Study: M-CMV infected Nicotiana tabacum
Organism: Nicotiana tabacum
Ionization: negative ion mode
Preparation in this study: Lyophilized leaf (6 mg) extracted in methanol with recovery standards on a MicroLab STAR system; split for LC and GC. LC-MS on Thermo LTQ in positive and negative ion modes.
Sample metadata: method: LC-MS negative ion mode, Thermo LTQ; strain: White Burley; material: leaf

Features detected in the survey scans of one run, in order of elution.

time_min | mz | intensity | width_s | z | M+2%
0.12 | 96.4 | 1.4e3 | 8 | - | -
0.45 | 82.5 | 8.1e2 | 8 | - | -
0.51 | 90.2 | 1.2e3 | 8 | - | -
0.55 | 405.1 | 2.2e3 | 2 | - | -
0.56 | 219.1 | 1.7e3 | 3 | - | -
0.56 | 382.9 | 1.1e3 | 2 | - | -
0.56 | 638.2 | 9.9e2 | 2 | - | -
0.56 | 407.2 | 8.6e2 | 2 | - | -
0.56 | 280.1 | 5.6e2 | 2 | - | -
0.56 | 381.1 | 5.4e2 | 2 | - | -
0.56 | 409.1 | 4.7e3 | 2 | 1 | -
0.56 | 391.1 | 3.2e3 | 2 | - | -
0.56 | 427.1 | 2.9e3 | 2 | - | -
0.57 | 253.1 | 9.7e2 | 3 | - | -
0.59 | 454.7 | 2.3e3 | 2 | - | -
0.59 | 393.0 | 3.0e3 | 12 | - | -
0.59 | 177.1 | 1.4e3 | 3 | - | -
0.60 | 188.1 | 3.1e3 | 2 | - | -
0.60 | 350.1 | 2.7e3 | 4 | - | -
0.60 | 332.2 | 2.1e3 | 4 | - | -
0.61 | 427.1 | 3.9e3 | 2 | - | -
0.62 | 344.2 | 4.5e3 | 1 | - | -
0.62 | 353.0 | 4.2e3 | 2 | - | -
0.62 | 345.0 | 4.5e3 | 3 | - | -
0.62 | 315.0 | 4.4e3 | 1 | - | -
0.62 | 113.0 | 4.3e3 | 1 | - | -
0.62 | 330.1 | 4.2e3 | 3 | - | -
0.62 | 290.0 | 3.9e3 | 1 | - | -
0.62 | 293.1 | 3.6e3 | 3 | - | -
0.62 | 389.0 | 3.4e3 | 7 | - | -
0.62 | 352.1 | 3.3e3 | 2 | - | -
0.62 | 355.0 | 3.2e3 | 2 | - | -
0.62 | 360.0 | 3.2e3 | 12 | - | -
0.62 | 470.0 | 3.2e3 | 5 | - | -
0.62 | 607.0 | 3.0e3 | 7 | - | -
0.62 | 241.0 | 3.0e3 | 3 | - | -
0.62 | 406.1 | 3.0e3 | 4 | - | -
0.62 | 306.1 | 2.9e3 | 7 | - | -
0.62 | 385.0 | 2.8e3 | 3 | - | -
0.62 | 281.9 | 2.8e3 | 3 | - | -
